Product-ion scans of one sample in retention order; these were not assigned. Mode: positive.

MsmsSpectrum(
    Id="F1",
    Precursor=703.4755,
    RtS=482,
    ions=[(487.2660, 100), (575.3544, 49), (463.2646, 31), (557.3428, 28), (488.2689, 28), (207.0976, 25), (263.1252, 25), (615.3848, 24), (335.2175, 20), (446.2611, 19), (435.2336, 18), (423.2335, 18), (335.1465, 17), (576.3557, 17), (391.2451, 16), (407.2385, 13), (558.3461, 12), (445.2547, 12), (317.2061, 11), (184.0735, 11), (475.2635, 10), (391.2090, 9)]
)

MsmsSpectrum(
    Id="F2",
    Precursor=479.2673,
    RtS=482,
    ions=[(479.2671, 100), (256.2985, 9), (109.1041, 6), (138.0546, 4), (173.1168, 4), (383.2453, 4), (166.0558, 3), (155.1118, 3), (229.1490, 3), (228.2676, 3), (261.2304, 2), (149.1388, 2), (119.0866, 2), (208.1039, 2), (95.0829, 2), (111.0724, 2), (187.1403, 2), (284.3256, 2), (443.8495, 2), (191.1911, 2), (477.3831, 2), (359.2586, 2)]
)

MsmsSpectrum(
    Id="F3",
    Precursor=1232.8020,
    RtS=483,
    ions=[(1232.8131, 100), (758.5007, 8), (219.0992, 8), (410.3279, 6), (259.1675, 6), (546.4905, 5), (569.3459, 5), (159.1134, 4), (171.1264, 4), (630.4380, 4), (230.1420, 3), (233.1913, 3), (393.2737, 3), (611.4399, 3), (423.2938, 3), (326.3797, 3), (333.1958, 3), (369.2287, 3), (477.2415, 3), (705.4614, 3), (145.0985, 3), (161.1346, 3)]
)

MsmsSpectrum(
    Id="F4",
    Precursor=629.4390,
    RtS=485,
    ions=[(541.3489, 100), (317.2076, 84), (247.1310, 68), (335.2180, 61), (542.3535, 33), (233.1157, 29), (629.4331, 28), (207.0999, 26), (333.2046, 21), (501.3198, 21), (503.3326, 20), (389.2278, 17), (318.2082, 14), (502.3273, 14), (500.3445, 14), (611.4280, 13), (543.3648, 12), (319.2289, 12), (275.1678, 11), (221.1139, 10), (351.2110, 10), (305.1344, 10)]
)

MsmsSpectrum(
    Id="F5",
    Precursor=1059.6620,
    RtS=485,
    ions=[(1059.6641, 100), (973.5871, 69), (971.5789, 43), (572.5253, 39), (335.2149, 35), (554.5174, 33), (629.3600, 33), (475.2603, 30), (643.3855, 29), (531.3278, 28), (974.6010, 26), (587.3574, 26), (853.5397, 26), (617.3527, 26), (405.2285, 25), (771.4400, 25), (711.4533, 25), (755.4668, 24), (941.5989, 24), (899.5430, 24), (377.1541, 23), (558.3428, 23)]
)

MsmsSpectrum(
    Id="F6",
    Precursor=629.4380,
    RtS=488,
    ions=[(317.2098, 100), (541.3503, 95), (501.3194, 56), (207.1000, 41), (542.3532, 30), (247.1312, 30), (335.2190, 28), (333.2030, 24), (502.3224, 20), (261.1467, 18), (389.2287, 18), (318.2143, 17), (629.4394, 17), (305.1350, 15), (545.3771, 15), (611.4252, 14), (500.3445, 13), (543.3574, 10), (612.4343, 10), (221.1152, 9), (513.3544, 9), (233.1145, 9)]
)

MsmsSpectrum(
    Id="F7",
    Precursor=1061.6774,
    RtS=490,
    ions=[(1061.6786, 100), (973.5894, 61), (974.5909, 35), (901.5678, 17), (813.4795, 16), (975.5978, 12), (629.3666, 11), (755.4693, 10), (902.5725, 10), (741.4609, 9), (827.4947, 8), (933.5594, 8), (333.2041, 8), (643.3817, 8), (814.4777, 8), (655.3782, 7), (641.3655, 7), (589.3348, 7), (737.4648, 7), (653.3651, 7), (756.4727, 7), (557.3457, 6)]
)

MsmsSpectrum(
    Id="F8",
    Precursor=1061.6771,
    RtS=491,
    ions=[(1061.6755, 100), (973.5884, 46), (974.5867, 23), (901.5648, 20), (741.4553, 18), (755.4693, 18), (589.3350, 15), (813.4759, 14), (715.4444, 13), (587.3553, 13), (629.3655, 13), (603.3523, 12), (733.4531, 11), (643.3792, 11), (902.5693, 11), (573.3345, 10), (739.4729, 10), (571.3553, 10), (749.4443, 10), (814.4796, 9), (615.3541, 9), (333.2026, 9)]
)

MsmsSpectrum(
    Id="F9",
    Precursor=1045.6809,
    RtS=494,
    ions=[(1045.6820, 100), (957.5933, 45), (958.5970, 23), (885.5735, 18), (886.5734, 12), (797.4805, 11), (883.5806, 11), (755.4766, 11), (741.4552, 9), (629.3723, 9), (899.5872, 9), (739.4718, 9), (867.5660, 9), (959.5977, 8), (813.4768, 8), (643.3815, 8), (1043.6689, 8), (811.4941, 8), (756.4736, 8), (901.5723, 7), (699.4421, 7), (571.3535, 7)]
)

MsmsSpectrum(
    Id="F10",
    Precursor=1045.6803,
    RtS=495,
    ions=[(1045.6799, 100), (1043.6653, 46), (957.5852, 44), (885.5784, 27), (958.5891, 24), (537.3135, 23), (589.3317, 21), (731.4655, 20), (755.4672, 20), (573.3434, 18), (601.3679, 17), (699.4481, 17), (955.5731, 16), (883.5762, 16), (901.5797, 15), (899.5746, 14), (868.5719, 14), (587.3496, 13), (555.3330, 13), (917.5743, 13), (351.2146, 13), (449.2472, 13)]
)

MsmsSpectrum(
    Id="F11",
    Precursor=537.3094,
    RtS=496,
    ions=[(537.3098, 100), (284.3322, 2), (535.5983, 1), (534.6042, 1), (282.3152, 1), (282.2739, 1), (256.2587, 1)]
)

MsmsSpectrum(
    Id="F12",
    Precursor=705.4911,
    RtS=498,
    ions=[(184.0748, 100), (447.2367, 70), (543.3674, 36), (577.3694, 36), (448.2388, 28), (575.3535, 25), (207.0962, 22), (263.1266, 22), (435.2323, 19), (423.2376, 15), (703.5137, 14), (544.3647, 12), (559.3665, 11), (223.1329, 10), (275.2031, 10), (557.3699, 10), (449.2599, 9), (333.2095, 9), (487.2708, 8), (319.2287, 8), (377.1892, 8), (578.3781, 7)]
)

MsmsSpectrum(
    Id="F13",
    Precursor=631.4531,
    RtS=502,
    ions=[(501.3179, 100), (317.2079, 49), (502.3228, 33), (207.0995, 31), (631.4517, 14), (305.1358, 12), (261.1454, 11), (389.2321, 10), (333.2010, 10), (319.2263, 7), (318.2135, 7), (613.4536, 7), (337.2395, 6), (247.1306, 5), (233.1146, 5), (208.1058, 4), (221.1151, 4), (503.3224, 3), (195.0956, 3), (375.2104, 3), (489.3221, 3), (417.2694, 3)]
)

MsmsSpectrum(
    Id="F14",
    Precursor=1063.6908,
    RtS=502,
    ions=[(1063.6957, 100), (903.5855, 26), (904.5893, 18), (933.5648, 17), (901.5828, 13), (773.4510, 12), (917.5998, 12), (934.5622, 9), (741.4614, 9), (429.2262, 9), (885.5759, 9), (1061.6841, 9), (627.3509, 9), (333.2047, 8), (613.3439, 8), (813.4756, 8), (589.3362, 8), (615.3519, 7), (461.2564, 7), (1029.6973, 7), (743.4751, 7), (587.3425, 7)]
)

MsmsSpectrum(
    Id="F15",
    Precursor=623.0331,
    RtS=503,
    ions=[(623.0338, 100), (540.0082, 96), (477.9900, 43), (558.0170, 35), (393.9720, 22), (475.9937, 22), (620.7052, 20), (455.9896, 17), (413.9748, 14), (541.0090, 13), (331.9530, 12), (415.9722, 12), (351.9582, 8), (457.9825, 7), (289.9453, 7), (478.9903, 6), (291.9397, 5), (395.9662, 5), (373.9633, 5), (416.9589, 4), (290.9281, 4), (269.9374, 4)]
)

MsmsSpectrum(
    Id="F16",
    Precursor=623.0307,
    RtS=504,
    ions=[(540.0060, 100), (623.0325, 95), (477.9892, 44), (558.0168, 35), (393.9705, 24), (620.7062, 22), (475.9942, 21), (455.9864, 20), (415.9702, 14), (413.9747, 12), (331.9526, 11), (541.0083, 10), (457.9864, 7), (289.9432, 7), (351.9580, 7), (290.9274, 5), (333.9518, 4), (478.9840, 4), (125.9920, 4), (395.9664, 4), (559.0272, 4), (269.9368, 4)]
)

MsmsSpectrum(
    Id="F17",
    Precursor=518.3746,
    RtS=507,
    ions=[(361.1917, 100), (417.2543, 39), (305.1294, 25), (362.1955, 19), (473.3150, 11), (418.2612, 7), (306.1315, 6), (249.0691, 5), (363.1984, 3), (474.3181, 2), (250.0723, 2)]
)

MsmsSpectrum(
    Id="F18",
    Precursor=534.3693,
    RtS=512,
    ions=[(377.1868, 100), (321.1246, 46), (433.2474, 32), (378.1904, 19), (265.0628, 13), (489.3103, 9), (434.2508, 8), (322.1331, 5), (284.3285, 3), (266.0638, 2), (490.3155, 2), (379.1902, 2), (532.5822, 2)]
)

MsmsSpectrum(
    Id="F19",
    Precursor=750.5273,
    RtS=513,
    ions=[(575.5032, 100), (576.5031, 36), (467.3728, 28), (313.2726, 22), (109.1007, 15), (239.2373, 15), (577.5119, 10), (263.2363, 9), (306.2780, 8), (180.1366, 8), (468.3735, 7), (95.0882, 7), (236.1495, 7), (352.1503, 7), (720.5859, 7), (479.3784, 7), (245.2258, 6), (460.3674, 6), (474.3776, 5), (337.2666, 5), (591.5003, 5), (266.1512, 5)]
)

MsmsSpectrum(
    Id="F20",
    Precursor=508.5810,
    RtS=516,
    ions=[(508.5791, 100), (356.3852, 8), (256.3002, 3), (284.3327, 2), (506.5643, 1), (376.2074, 1), (357.3909, 1), (423.0841, 1)]
)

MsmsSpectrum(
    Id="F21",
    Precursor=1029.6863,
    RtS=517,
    ions=[(941.6013, 100), (1029.6886, 67), (942.6038, 58), (853.5089, 43), (781.4885, 26), (854.5118, 22), (923.5896, 20), (629.3647, 19), (795.5040, 18), (943.6081, 18), (335.2193, 18), (782.4961, 16), (924.5890, 14), (333.2029, 13), (907.5907, 13), (755.4740, 13), (757.4849, 12), (739.4809, 12), (851.5651, 12), (763.4782, 11), (869.5755, 11), (669.3954, 11)]
)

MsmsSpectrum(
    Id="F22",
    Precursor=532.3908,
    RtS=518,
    ions=[(375.2080, 100), (319.1437, 38), (431.2706, 34), (376.2099, 28), (432.2737, 10), (320.1475, 8), (487.3353, 7), (263.0814, 7), (377.2101, 4), (488.3471, 3), (284.3332, 2)]
)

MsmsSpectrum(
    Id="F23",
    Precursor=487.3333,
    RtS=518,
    ions=[(375.2089, 100), (319.1461, 65), (263.0837, 35), (320.1563, 19), (376.2096, 13), (431.2628, 6), (137.1357, 6), (187.0509, 6), (149.1345, 6), (485.3584, 4), (264.0787, 4), (163.1411, 4), (178.0968, 4), (219.2116, 4), (453.3652, 4), (467.4785, 4), (229.1445, 3), (247.1526, 3), (235.2411, 3), (123.0384, 3), (187.1417, 3), (300.2062, 3)]
)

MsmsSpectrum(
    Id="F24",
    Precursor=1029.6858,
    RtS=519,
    ions=[(1029.6857, 100), (941.5992, 89), (942.6022, 55), (781.4891, 32), (629.3665, 29), (335.2196, 21), (795.5016, 20), (669.3972, 20), (853.5116, 19), (739.4766, 17), (851.5651, 17), (755.4808, 17), (627.3857, 17), (643.3856, 17), (943.6058, 16), (757.4885, 16), (869.5773, 16), (699.4745, 15), (613.3729, 14), (717.4556, 14), (685.4574, 14), (683.4468, 14)]
)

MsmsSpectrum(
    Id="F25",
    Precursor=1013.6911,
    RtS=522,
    ions=[(1013.6931, 100), (925.5977, 93), (926.6075, 39), (741.4905, 25), (1011.6771, 23), (781.4889, 23), (907.5965, 21), (927.6060, 21), (837.5079, 21), (853.5919, 20), (867.5845, 19), (701.4658, 18), (629.3665, 17), (885.5713, 17), (854.5831, 17), (259.1672, 16), (685.3986, 16), (795.5027, 16), (773.4872, 16), (838.5144, 15), (742.4988, 14), (755.4772, 13)]
)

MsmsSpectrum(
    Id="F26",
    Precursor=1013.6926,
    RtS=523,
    ions=[(1013.6910, 100), (925.6035, 88), (741.4930, 40), (926.6074, 39), (781.4894, 29), (701.4602, 27), (851.5760, 24), (629.3712, 22), (853.5880, 21), (335.2179, 21), (645.3923, 20), (702.4698, 20), (907.5928, 19), (867.5837, 19), (765.5008, 19), (589.3741, 18), (717.4660, 18), (669.3943, 18), (813.5176, 17), (757.4882, 17), (541.3540, 17), (739.4708, 17)]
)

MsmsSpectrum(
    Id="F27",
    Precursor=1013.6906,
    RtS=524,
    ions=[(1013.6923, 100), (923.5907, 69), (885.5695, 65), (925.6017, 62), (605.4545, 50), (559.4505, 49), (853.5873, 46), (1011.6824, 46), (924.5880, 44), (886.5793, 42), (629.3676, 39), (835.5022, 38), (739.4706, 36), (741.4897, 36), (701.4575, 32), (755.4847, 32), (926.6069, 29), (781.4921, 29), (797.4932, 28), (725.4601, 28), (335.2179, 27), (557.3455, 27)]
)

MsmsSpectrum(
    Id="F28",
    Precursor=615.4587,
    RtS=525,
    ions=[(207.0988, 100), (208.1015, 16), (337.2367, 14), (335.2162, 11), (615.4539, 9), (317.2113, 7), (247.1295, 6), (177.1225, 5), (219.1731, 5), (147.1200, 5), (321.2345, 5), (291.1876, 4), (96.0889, 4), (187.1565, 4), (279.3084, 4), (226.0872, 4), (417.3380, 4), (163.0771, 4), (356.3431, 3), (123.1219, 3), (275.2040, 3), (246.1923, 3)]
)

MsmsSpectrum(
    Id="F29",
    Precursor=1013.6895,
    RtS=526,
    ions=[(1011.6658, 100), (923.5845, 74), (1013.6918, 73), (739.4786, 57), (924.5891, 48), (317.2084, 42), (795.4675, 40), (925.5980, 39), (699.4363, 35), (763.4727, 33), (851.5724, 32), (885.5636, 28), (883.5683, 27), (543.3372, 26), (757.4490, 26), (725.4456, 26), (926.6144, 25), (709.4589, 24), (837.5056, 24), (333.1981, 24), (764.4803, 24), (501.2822, 24)]
)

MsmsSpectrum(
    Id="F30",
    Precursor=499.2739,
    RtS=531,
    ions=[(499.2741, 100), (219.1777, 17), (300.3240, 10), (233.0391, 8), (496.5401, 8), (97.1051, 7), (296.3311, 5), (157.1005, 5), (497.3916, 4), (95.0890, 4), (456.4240, 4), (497.5403, 4), (109.0959, 4), (240.2605, 4), (284.3398, 4), (152.1169, 4), (338.3817, 4), (144.1046, 4), (173.0986, 4), (177.1686, 4), (123.1185, 3), (261.2565, 3)]
)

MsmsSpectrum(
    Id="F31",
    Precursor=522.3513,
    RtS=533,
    ions=[(270.3118, 100), (239.2390, 75), (267.2670, 75), (520.5726, 72), (268.3007, 57), (313.2702, 53), (211.0614, 52), (282.3174, 48), (328.3566, 48), (274.1499, 47), (252.0681, 43), (296.3308, 43), (338.3806, 39), (255.0836, 37), (350.3453, 36), (107.0895, 34), (123.1194, 33), (177.0876, 33), (165.0904, 32), (244.2649, 32), (105.0628, 32), (248.2366, 31)]
)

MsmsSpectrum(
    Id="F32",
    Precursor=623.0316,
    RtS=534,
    ions=[(623.0322, 100), (540.0056, 94), (477.9889, 38), (620.7057, 36), (558.0173, 32), (393.9682, 22), (475.9922, 19), (455.9875, 19), (415.9723, 18), (413.9763, 12), (541.0087, 12), (331.9540, 11), (351.9604, 9), (287.9461, 6), (289.9436, 5), (457.9847, 5), (478.9892, 5), (353.9563, 5), (269.9358, 5), (290.9251, 4), (373.9619, 4), (333.9452, 4)]
)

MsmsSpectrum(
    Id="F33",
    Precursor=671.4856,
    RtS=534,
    ions=[(543.3641, 100), (583.3962, 49), (544.3675, 32), (584.4023, 25), (542.3979, 21), (431.2816, 20), (335.2202, 17), (303.1556, 15), (671.4843, 14), (211.0597, 14), (207.1002, 13), (337.2733, 12), (653.4734, 11), (418.2665, 11), (317.2097, 10), (487.3357, 10), (391.2502, 10), (359.2594, 9), (139.0338, 9), (263.1195, 9), (445.2944, 8), (209.1190, 8)]
)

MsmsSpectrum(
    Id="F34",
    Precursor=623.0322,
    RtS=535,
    ions=[(540.0052, 100), (623.0317, 83), (477.9899, 40), (620.7075, 35), (558.0156, 34), (475.9940, 25), (393.9715, 22), (455.9882, 19), (413.9763, 16), (331.9538, 13), (415.9734, 12), (541.0070, 12), (351.9590, 9), (457.9829, 8), (289.9430, 7), (333.9473, 6), (353.9552, 6), (478.9868, 5), (291.9374, 5), (290.9262, 4), (395.9672, 4), (125.9905, 4)]
)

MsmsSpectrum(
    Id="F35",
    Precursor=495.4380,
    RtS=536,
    ions=[(495.4381, 100), (338.3713, 8), (493.5718, 5), (492.5432, 5), (493.5420, 5), (242.2770, 4), (282.3198, 4), (139.0401, 4), (161.1369, 3), (285.3342, 3), (187.0332, 3), (431.3872, 3), (340.3997, 3), (271.3012, 3), (95.0929, 3), (215.1494, 3), (135.1146, 3), (493.4678, 3), (114.0921, 3), (123.1156, 3), (109.1040, 3), (110.0973, 3)]
)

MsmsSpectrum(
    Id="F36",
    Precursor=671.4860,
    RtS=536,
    ions=[(543.3659, 100), (544.3676, 28), (263.1240, 10), (207.0996, 10), (545.3733, 6), (337.2741, 5), (671.4899, 3), (313.2700, 3), (264.1226, 3), (577.5182, 3), (208.1026, 3), (121.1033, 2), (541.3455, 2), (583.3946, 2), (431.2310, 2), (259.2087, 2), (303.2097, 2), (573.4958, 2), (335.1544, 2), (391.2081, 2)]
)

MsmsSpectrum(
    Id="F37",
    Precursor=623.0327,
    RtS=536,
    ions=[(540.0056, 100), (623.0319, 96), (477.9887, 44), (620.7065, 35), (558.0172, 33), (455.9864, 23), (393.9713, 21), (475.9937, 20), (415.9756, 16), (413.9758, 15), (331.9554, 13), (541.0114, 12), (351.9581, 9), (457.9810, 8), (289.9424, 8), (269.9356, 6), (329.9574, 6), (353.9547, 6), (478.9874, 5), (373.9623, 5), (287.9474, 5), (291.9393, 4)]
)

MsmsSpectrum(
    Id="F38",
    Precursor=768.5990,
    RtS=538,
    ions=[(474.3782, 100), (734.5903, 54), (236.1494, 51), (750.5857, 48), (735.5963, 28), (751.5905, 23), (475.3804, 22), (512.3586, 22), (456.3658, 18), (680.5111, 13), (528.3860, 10), (144.1023, 9), (732.5770, 8), (494.3450, 8), (513.3600, 8), (496.3595, 6), (752.5902, 6), (476.3783, 6), (736.5978, 6), (681.5130, 6), (260.1489, 6), (457.3687, 6)]
)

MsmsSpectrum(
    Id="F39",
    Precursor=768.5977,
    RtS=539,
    ions=[(474.3784, 100), (750.5893, 67), (734.5908, 62), (236.1499, 49), (751.5888, 36), (475.3813, 32), (735.5975, 28), (512.3571, 21), (456.3672, 15), (680.5126, 13), (494.3484, 13), (736.6025, 12), (732.5756, 9), (752.5961, 9), (496.3655, 9), (457.3777, 8), (639.4992, 8), (528.3885, 7), (513.3622, 7), (768.5959, 6), (681.5125, 5), (628.4707, 5)]
)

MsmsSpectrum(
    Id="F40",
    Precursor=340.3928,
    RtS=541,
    ions=[(340.3938, 100), (282.3135, 18), (338.3402, 14), (320.3257, 3), (283.3235, 3), (121.0975, 2), (278.2519, 2), (123.1122, 2), (116.1084, 1), (296.3299, 1), (322.2534, 1), (271.2795, 1)]
)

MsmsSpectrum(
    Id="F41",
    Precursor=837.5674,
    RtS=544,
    ions=[(567.4185, 100), (568.4215, 37), (771.5728, 19), (804.5674, 18), (772.5760, 12), (805.5728, 11), (837.5671, 11), (600.4169, 9), (569.4272, 8), (361.2530, 7), (363.2677, 7), (219.1742, 6), (362.2588, 6), (511.3553, 4), (509.3398, 4), (566.4112, 4), (305.1887, 3), (601.4196, 3), (806.5703, 3), (510.3478, 3), (773.5748, 3), (599.4054, 3)]
)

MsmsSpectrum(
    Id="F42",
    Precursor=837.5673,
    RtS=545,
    ions=[(567.4205, 100), (568.4219, 44), (771.5692, 40), (600.4077, 24), (804.5798, 17), (509.3391, 16), (219.1733, 15), (805.5719, 12), (577.5087, 12), (363.2705, 12), (429.3300, 11), (222.1653, 11), (569.4224, 10), (277.2116, 10), (349.2509, 10), (837.5751, 10), (220.1764, 10), (530.3609, 8), (313.2734, 8), (364.2706, 8), (293.1960, 8), (806.5780, 8)]
)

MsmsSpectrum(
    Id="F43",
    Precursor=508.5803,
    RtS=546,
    ions=[(508.5811, 100), (356.3879, 15), (256.2976, 3), (284.3264, 3), (506.5698, 2), (357.3889, 2), (338.3788, 1), (285.3334, 1), (282.3114, 1)]
)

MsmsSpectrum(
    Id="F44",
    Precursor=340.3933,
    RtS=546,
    ions=[(340.3920, 100), (338.3422, 19), (95.0883, 3), (282.3211, 3), (135.1118, 3), (320.3286, 2), (111.0837, 2), (145.0656, 2), (181.0491, 2), (97.0649, 2), (100.0766, 2), (271.1579, 2), (149.1359, 2), (110.0997, 2), (258.7719, 2)]
)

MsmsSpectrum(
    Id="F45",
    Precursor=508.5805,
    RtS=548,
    ions=[(508.5797, 100), (356.3869, 14), (256.3002, 3), (284.3304, 3), (506.5619, 3), (357.3895, 3), (107.0886, 2), (338.3747, 1), (200.2412, 1), (282.3167, 1), (133.0974, 1), (123.1177, 1), (285.3321, 1), (149.1359, 1), (195.1380, 1)]
)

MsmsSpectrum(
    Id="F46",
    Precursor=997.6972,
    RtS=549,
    ions=[(781.4901, 100), (909.6086, 98), (910.6082, 88), (997.6934, 73), (335.2178, 59), (821.5211, 58), (669.3976, 47), (739.4764, 47), (693.3995, 42), (782.4907, 42), (891.5964, 40), (763.4742, 39), (629.3627, 37), (851.5659, 35), (725.5005, 34), (757.4899, 33), (615.3813, 33), (911.6202, 32), (597.3686, 32), (822.5277, 32), (317.2063, 31), (505.2799, 31)]
)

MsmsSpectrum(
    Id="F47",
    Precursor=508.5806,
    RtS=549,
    ions=[(508.5792, 100), (356.3868, 12), (256.2986, 3), (284.3296, 2), (357.3896, 2), (506.5674, 2), (338.3721, 1), (149.1294, 1)]
)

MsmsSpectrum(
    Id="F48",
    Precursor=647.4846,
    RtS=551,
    ions=[(519.3676, 100), (520.3683, 37), (263.1255, 16), (207.0994, 14), (559.3929, 12), (521.3724, 10), (645.4474, 10), (647.4886, 6), (235.0943, 6), (313.2714, 6), (407.2814, 5), (391.2429, 5), (264.1300, 4), (335.1419, 4), (223.1290, 4), (449.3238, 3), (189.1149, 3), (208.1023, 3), (211.0567, 3), (253.0996, 3), (267.1182, 3), (518.3893, 3)]
)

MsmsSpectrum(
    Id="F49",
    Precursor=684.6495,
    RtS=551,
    ions=[(282.2780, 100), (300.2893, 44), (264.2669, 41), (666.6382, 32), (252.2682, 14), (283.2809, 14), (301.2913, 12), (667.6348, 12), (318.3019, 12), (648.6372, 11), (265.2690, 11), (265.2506, 10), (668.6409, 8), (384.3808, 8), (684.6503, 7), (649.6494, 5), (270.2754, 5), (589.4883, 5), (266.2618, 5), (259.2103, 4), (155.1061, 4), (254.2850, 4)]
)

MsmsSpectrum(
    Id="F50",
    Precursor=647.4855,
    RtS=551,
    ions=[(519.3651, 100), (520.3694, 34), (263.1245, 14), (207.1009, 12), (313.2710, 5), (521.3726, 5), (335.1494, 4), (559.3939, 3), (647.4797, 3), (211.0581, 3), (235.0935, 2), (645.4639, 2), (253.1047, 2)]
)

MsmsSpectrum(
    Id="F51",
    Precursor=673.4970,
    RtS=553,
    ions=[(545.3806, 100), (546.3820, 26), (671.3767, 18), (207.1002, 17), (263.1252, 11), (575.4979, 10), (577.5196, 10), (95.0888, 7), (123.1185, 7), (547.3847, 6), (121.1011, 5), (239.2333, 5), (313.2716, 5), (573.4987, 5), (335.1442, 5), (504.3284, 4), (119.0868, 4), (576.5092, 4), (109.1023, 4), (335.2141, 4), (673.4988, 4), (585.4327, 4)]
)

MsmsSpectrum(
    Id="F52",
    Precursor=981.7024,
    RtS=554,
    ions=[(893.6097, 100), (894.6113, 64), (741.4879, 44), (875.6043, 43), (981.7066, 42), (781.5241, 42), (780.5857, 28), (669.4615, 26), (629.4008, 25), (851.6052, 25), (805.5250, 24), (963.6880, 22), (711.4787, 22), (764.5150, 22), (724.4902, 20), (723.5049, 19), (763.5007, 19), (964.6950, 18), (782.5341, 18), (317.2073, 18), (877.5971, 17), (335.2200, 17)]
)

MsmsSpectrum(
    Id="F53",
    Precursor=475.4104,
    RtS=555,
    ions=[(475.4124, 100), (168.1395, 12), (473.3480, 9), (309.1012, 7), (123.1095, 7), (472.3689, 6), (113.0596, 6), (231.2077, 6), (473.3881, 6), (235.0914, 6), (147.1242, 5), (355.2274, 5), (457.3775, 5), (137.0592, 5), (419.2232, 5)]
)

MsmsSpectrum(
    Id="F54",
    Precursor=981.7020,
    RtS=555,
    ions=[(893.6083, 100), (981.6898, 71), (853.5829, 63), (894.6260, 59), (741.4983, 53), (335.2150, 43), (765.4975, 36), (895.6219, 35), (766.4977, 33), (854.5866, 33), (753.4873, 31), (669.4797, 31), (875.6063, 28), (835.5750, 28), (891.5926, 26), (805.5287, 24), (599.3701, 21), (780.5717, 20), (587.3896, 18), (836.5933, 18), (319.2202, 17), (742.4860, 17)]
)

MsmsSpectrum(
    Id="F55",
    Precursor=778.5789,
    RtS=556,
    ions=[(778.5764, 100), (433.3058, 62), (617.4171, 29), (184.0751, 26), (435.3246, 25), (775.6044, 20), (434.3075, 20), (207.0978, 18), (355.0638, 17), (743.5200, 13), (707.6271, 12), (335.2181, 12), (221.1184, 11), (493.4016, 11), (618.4262, 11), (247.1659, 11), (107.0848, 10), (187.1084, 10), (339.2299, 10), (575.5103, 10), (689.4411, 9), (137.0936, 8)]
)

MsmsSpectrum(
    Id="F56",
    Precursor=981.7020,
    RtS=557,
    ions=[(741.4941, 100), (891.5974, 96), (853.5869, 82), (981.7073, 69), (701.4590, 56), (765.4892, 56), (893.6068, 55), (854.5892, 50), (892.6025, 42), (669.4551, 41), (803.5076, 40), (979.6847, 35), (835.5548, 31), (557.3422, 31), (317.2086, 30), (702.4675, 29), (873.5767, 29), (836.5746, 28), (685.4679, 27), (894.6151, 27), (667.4624, 26), (804.5140, 24)]
)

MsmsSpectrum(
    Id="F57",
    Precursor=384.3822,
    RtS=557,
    ions=[(267.2667, 100), (382.4381, 78), (296.2948, 41), (268.2699, 24), (284.3351, 19), (282.3152, 19), (300.3286, 14), (109.1039, 10), (265.2495, 9), (283.3203, 8), (314.2993, 6), (338.3799, 6), (95.0876, 5), (297.2987, 5), (301.3287, 5), (269.2754, 4), (326.3361, 4), (100.0872, 3), (183.1727, 3), (267.2238, 3), (308.3279, 3), (102.0965, 3)]
)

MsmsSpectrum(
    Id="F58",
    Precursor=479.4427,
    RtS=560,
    ions=[(479.4430, 100), (284.3332, 14), (256.3033, 9), (201.2373, 9), (267.2836, 7), (309.1466, 7), (270.3188, 6), (477.2835, 6), (111.1208, 6), (323.0562, 6), (95.0859, 6), (111.0797, 6), (223.1702, 6), (310.3063, 5), (477.3708, 5), (123.1150, 5), (341.3925, 5), (135.0813, 5), (435.2637, 5), (142.1225, 5), (256.1670, 5), (257.2966, 5)]
)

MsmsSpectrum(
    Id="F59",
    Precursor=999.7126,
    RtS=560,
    ions=[(911.6243, 100), (912.6241, 63), (999.7086, 58), (823.5380, 53), (893.6166, 35), (335.2167, 35), (781.4919, 30), (739.4718, 30), (449.2479, 26), (913.6309, 25), (253.0672, 23), (894.6116, 23), (281.1375, 22), (587.3643, 22), (405.2574, 21), (628.3947, 21), (265.1431, 21), (615.3838, 20), (782.4919, 20), (669.4074, 20), (589.3689, 20), (740.4785, 20)]
)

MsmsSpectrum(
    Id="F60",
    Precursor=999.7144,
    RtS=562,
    ions=[(911.6238, 100), (781.4849, 70), (629.3654, 70), (669.3948, 69), (912.6263, 56), (999.7108, 49), (757.4849, 46), (557.3438, 42), (685.4645, 38), (670.3998, 38), (763.4758, 33), (782.4922, 32), (871.5934, 32), (893.6186, 32), (739.4818, 31), (740.4858, 31), (851.5663, 30), (445.2541, 28), (699.4475, 27), (869.5798, 27), (335.2199, 27), (717.4591, 26)]
)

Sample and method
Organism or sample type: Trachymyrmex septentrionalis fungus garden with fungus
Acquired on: maXis
This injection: extract: dichloromethane-methanol 2:1; method: C18 reverse phase, ESI positive, maXis Q-TOF; strain: JKS1884; material: fungus garden
Project: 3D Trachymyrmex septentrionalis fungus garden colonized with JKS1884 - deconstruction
